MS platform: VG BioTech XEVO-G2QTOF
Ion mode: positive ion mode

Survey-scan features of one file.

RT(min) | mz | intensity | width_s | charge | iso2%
3.28 | 307.097 | 7.4e2 | 1 | - | -
3.28 | 679.231 | 6.9e2 | 1 | 2 | -
3.28 | 355.094 | 1.4e3 | 1 | - | -
3.28 | 479.146 | 8.0e2 | 1 | - | -
3.28 | 273.179 | 5.0e2 | 1 | - | -
3.29 | 302.125 | 6.4e2 | 1 | - | -
3.29 | 163.060 | 5.1e2 | 1 | - | -
3.29 | 164.039 | 5.3e2 | 4 | - | -
3.29 | 207.102 | 5.4e2 | 3 | - | -
3.29 | 177.051 | 9.0e2 | 1 | - | -
3.29 | 423.172 | 7.7e2 | 2 | - | -
3.29 | 679.216 | 5.2e2 | 1 | - | -
3.30 | 478.651 | 1.6e3 | 2 | 2 | -
3.30 | 182.081 | 1.2e3 | 2 | - | -
3.30 | 251.136 | 7.2e2 | 2 | - | -
3.30 | 182.078 | 9.0e2 | 1 | - | -
3.30 | 206.081 | 7.7e2 | 2 | - | -
3.30 | 359.134 | 5.3e2 | 4 | - | -
3.30 | 423.176 | 7.1e2 | 1 | - | -
3.30 | 273.182 | 7.0e2 | 2 | - | -
3.31 | 597.164 | 5.2e2 | 1 | - | -
3.31 | 472.249 | 1.2e3 | 1 | - | -
3.31 | 955.286 | 9.9e2 | 1 | - | -
3.31 | 251.140 | 7.7e2 | 2 | - | -
3.32 | 359.172 | 7.3e2 | 2 | - | -
3.32 | 478.651 | 1.2e3 | 2 | - | -
3.32 | 290.090 | 7.2e2 | 1 | - | -
3.32 | 871.225 | 5.7e2 | 1 | - | -
3.32 | 473.241 | 4.9e2 | 1 | - | -
3.32 | 594.255 | 1.3e3 | 1 | 1 | -
3.32 | 955.316 | 5.6e2 | 1 | 1 | -
3.32 | 344.149 | 8.1e2 | 1 | - | -
3.32 | 472.236 | 8.4e2 | 2 | - | -
3.32 | 369.116 | 7.8e2 | 3 | - | -
3.32 | 746.181 | 7.0e2 | 2 | 1 | -
3.32 | 423.183 | 4.7e2 | 1 | - | -
3.33 | 133.064 | 6.5e2 | 3 | - | -
3.33 | 694.199 | 4.9e2 | 1 | - | -
3.33 | 472.246 | 4.9e2 | 1 | - | -
3.33 | 271.071 | 6.4e2 | 1 | - | -
3.33 | 175.037 | 5.9e2 | 2 | - | -
3.33 | 202.049 | 5.5e2 | 2 | - | -
3.33 | 131.049 | 1.2e3 | 2 | - | -
3.33 | 163.111 | 4.6e2 | 4 | - | -
3.33 | 163.075 | 8.8e2 | 3 | - | -
3.34 | 291.173 | 8.1e2 | 2 | - | -
3.34 | 343.177 | 7.1e2 | 1 | - | -
3.34 | 871.231 | 4.9e2 | 1 | - | -
3.34 | 181.121 | 4.8e2 | 2 | - | -
3.34 | 469.145 | 8.9e2 | 3 | - | -
3.34 | 137.059 | 6.1e2 | 3 | - | -
3.34 | 226.080 | 6.0e2 | 3 | - | -
3.34 | 495.243 | 5.7e2 | 3 | - | -
3.34 | 481.179 | 1.2e3 | 3 | - | -
3.34 | 594.265 | 6.0e2 | 1 | - | -
3.34 | 693.212 | 5.8e2 | 3 | - | -
3.34 | 251.135 | 5.5e2 | 1 | - | -
3.35 | 191.106 | 8.3e2 | 3 | 1 | -
3.35 | 481.187 | 1.1e3 | 1 | - | -
3.35 | 638.243 | 1.1e3 | 1 | - | -
3.35 | 131.050 | 7.6e2 | 1 | - | -
3.35 | 195.066 | 1.2e3 | 2 | - | -
3.35 | 579.276 | 7.4e2 | 2 | - | -
3.35 | 422.238 | 6.2e2 | 2 | - | -
3.35 | 271.066 | 5.7e2 | 1 | - | -
3.35 | 955.292 | 4.7e2 | 1 | - | -
3.36 | 476.190 | 1.3e3 | 3 | - | -
3.36 | 290.084 | 1.2e3 | 3 | - | -
3.36 | 251.139 | 8.7e2 | 2 | - | -
3.36 | 158.959 | 6.2e2 | 2 | - | -
3.36 | 697.163 | 5.6e2 | 3 | - | -
3.36 | 291.177 | 5.4e2 | 1 | - | -
3.36 | 596.164 | 5.2e2 | 1 | - | -
3.36 | 179.106 | 1.2e3 | 2 | - | -
3.36 | 161.059 | 7.9e2 | 1 | - | -
3.36 | 579.249 | 6.1e2 | 2 | - | -
3.36 | 271.078 | 5.8e2 | 1 | - | -
3.36 | 203.082 | 4.7e2 | 2 | - | -
3.36 | 175.087 | 6.0e2 | 2 | - | -
3.36 | 167.107 | 5.2e2 | 3 | - | -
3.37 | 594.255 | 6.1e2 | 1 | - | -
3.37 | 427.139 | 5.6e2 | 2 | - | -
3.37 | 212.165 | 1.1e3 | 1 | - | -
3.37 | 262.089 | 5.2e2 | 2 | - | -
3.37 | 648.222 | 4.7e2 | 1 | - | -
3.37 | 173.132 | 1.1e3 | 4 | - | -
3.37 | 271.070 | 7.9e2 | 3 | - | -
3.37 | 594.245 | 5.2e2 | 2 | - | -
3.37 | 579.261 | 1.1e3 | 3 | - | -
3.37 | 481.183 | 7.8e2 | 2 | - | -
3.38 | 594.256 | 8.1e2 | 2 | - | -
3.38 | 648.206 | 6.9e2 | 1 | - | -
3.38 | 471.146 | 4.8e2 | 1 | - | -
3.38 | 449.041 | 8.4e2 | 1 | - | -
3.38 | 157.075 | 5.5e2 | 3 | - | -
3.38 | 212.167 | 1.3e3 | 1 | - | -
3.38 | 478.143 | 5.4e2 | 1 | - | -
3.38 | 661.169 | 5.4e2 | 2 | - | -
3.38 | 662.186 | 5.7e2 | 1 | - | -
3.38 | 762.095 | 5.4e2 | 1 | - | -
3.39 | 290.085 | 1.2e3 | 2 | - | -
3.39 | 762.117 | 7.7e2 | 1 | - | -
3.39 | 365.130 | 5.2e2 | 2 | - | -
3.39 | 175.083 | 5.2e2 | 1 | - | -
3.39 | 647.193 | 1.3e3 | 1 | - | -
3.39 | 449.033 | 7.1e2 | 1 | - | -
3.39 | 659.169 | 6.9e2 | 1 | - | -
3.39 | 493.158 | 6.0e2 | 1 | - | -
3.39 | 303.103 | 1.0e3 | 2 | - | -
3.39 | 763.110 | 6.7e2 | 1 | - | -
3.39 | 139.038 | 6.0e2 | 2 | - | -
3.39 | 227.162 | 5.9e2 | 1 | - | -
3.39 | 245.092 | 1.0e3 | 2 | - | -
3.39 | 578.274 | 8.0e2 | 1 | 1 | -
3.39 | 372.141 | 5.3e2 | 0 | - | -
3.39 | 762.110 | 7.5e2 | 2 | - | -
3.39 | 1117.193 | 5.3e2 | 2 | - | -
3.40 | 661.190 | 1.5e3 | 2 | - | -
3.40 | 303.099 | 1.1e3 | 3 | - | -
3.40 | 200.128 | 6.0e2 | 1 | - | -
3.40 | 157.076 | 5.9e2 | 1 | - | -
3.40 | 337.092 | 4.9e2 | 1 | - | -
3.40 | 391.042 | 1.6e3 | 2 | - | -
3.40 | 398.145 | 1.2e3 | 2 | - | -
3.40 | 329.106 | 8.2e2 | 1 | - | -
3.40 | 145.028 | 7.6e2 | 3 | - | -
3.40 | 493.148 | 5.7e2 | 1 | - | -
3.40 | 370.115 | 1.2e3 | 2 | - | -
3.40 | 559.110 | 1.2e3 | 2 | 2 | -
3.40 | 449.041 | 9.4e2 | 1 | - | -
3.40 | 659.176 | 7.6e2 | 1 | - | -
3.40 | 394.059 | 7.0e2 | 2 | - | -
3.40 | 401.163 | 4.7e2 | 1 | - | -
3.40 | 579.260 | 5.2e2 | 1 | - | -
3.40 | 175.060 | 6.1e2 | 3 | - | -
3.40 | 372.132 | 5.8e2 | 1 | - | -
3.40 | 329.102 | 5.8e2 | 1 | - | -
3.40 | 652.247 | 5.1e2 | 1 | - | -
3.40 | 646.188 | 4.6e2 | 1 | - | -
3.41 | 157.049 | 9.0e2 | 2 | - | -
3.41 | 191.140 | 7.4e2 | 1 | - | -
3.41 | 646.196 | 6.5e2 | 2 | 2 | -
3.41 | 398.152 | 5.4e2 | 1 | - | -
3.41 | 210.159 | 4.8e2 | 1 | - | -
3.41 | 743.203 | 8.2e2 | 2 | 1 | -
3.41 | 369.121 | 6.5e2 | 1 | - | -
3.41 | 1117.217 | 5.8e2 | 2 | - | -
3.41 | 468.213 | 5.0e2 | 2 | - | -
3.41 | 400.155 | 7.7e2 | 1 | 1 | -
3.41 | 139.039 | 5.3e2 | 1 | - | -
3.42 | 400.164 | 6.5e2 | 1 | 1 | -
3.42 | 472.242 | 5.2e2 | 1 | - | -
3.42 | 479.159 | 5.7e2 | 1 | - | -
3.42 | 648.209 | 5.5e2 | 1 | - | -
3.42 | 731.182 | 7.3e2 | 1 | 1 | -
3.42 | 655.200 | 6.5e2 | 1 | 2 | -
3.42 | 741.211 | 4.9e2 | 2 | - | -
3.42 | 339.107 | 5.0e2 | 2 | - | -
3.43 | 478.652 | 1.1e3 | 1 | 2 | -
3.43 | 290.088 | 5.7e2 | 2 | - | -
3.43 | 177.054 | 1.3e3 | 3 | - | -
3.43 | 391.045 | 6.2e2 | 1 | - | -
3.43 | 329.117 | 4.8e2 | 1 | - | -
3.43 | 341.135 | 4.8e2 | 1 | - | -
3.43 | 506.198 | 8.6e2 | 2 | - | -
3.44 | 387.191 | 6.9e2 | 1 | - | -
3.44 | 147.044 | 5.0e2 | 1 | - | -
3.44 | 227.165 | 7.0e2 | 5 | - | -
3.44 | 612.151 | 6.1e2 | 0 | - | -
3.44 | 538.186 | 5.0e2 | 2 | - | -
3.44 | 369.118 | 1.5e3 | 3 | - | -
3.44 | 113.061 | 5.0e2 | 1 | - | -
3.44 | 251.135 | 4.9e2 | 2 | - | -
3.44 | 479.159 | 7.0e2 | 0 | - | -
3.44 | 341.140 | 6.8e2 | 1 | 1 | -
3.45 | 563.213 | 7.6e2 | 2 | - | -
3.45 | 955.293 | 6.5e2 | 4 | 1 | 27
3.45 | 478.648 | 5.7e2 | 1 | - | -
3.45 | 430.233 | 4.8e2 | 1 | - | -
3.45 | 389.216 | 5.3e2 | 2 | - | -
3.45 | 491.179 | 5.0e2 | 1 | - | -
3.46 | 480.150 | 1.1e3 | 2 | - | -
3.46 | 693.285 | 5.0e2 | 1 | - | -
3.46 | 471.232 | 7.0e2 | 1 | - | -
3.46 | 613.165 | 1.1e3 | 2 | 1 | -
3.46 | 164.115 | 6.2e2 | 3 | - | -
3.46 | 369.113 | 5.8e2 | 1 | - | -
3.46 | 136.120 | 5.4e2 | 3 | - | -
3.47 | 578.256 | 6.2e2 | 1 | 1 | -
3.47 | 607.260 | 5.8e2 | 1 | 2 | -
3.47 | 164.044 | 5.0e2 | 1 | - | -
3.47 | 669.231 | 4.7e2 | 1 | - | -
3.47 | 119.085 | 1.4e3 | 3 | 1 | -
3.47 | 151.148 | 1.3e3 | 3 | - | -
3.47 | 826.309 | 7.8e2 | 1 | 1 | 28
3.47 | 145.100 | 6.1e2 | 2 | - | -
3.47 | 426.161 | 8.2e2 | 4 | - | -
3.47 | 211.133 | 7.3e2 | 4 | - | -
3.47 | 121.100 | 7.1e2 | 3 | - | -
3.47 | 85.065 | 7.7e2 | 2 | - | -
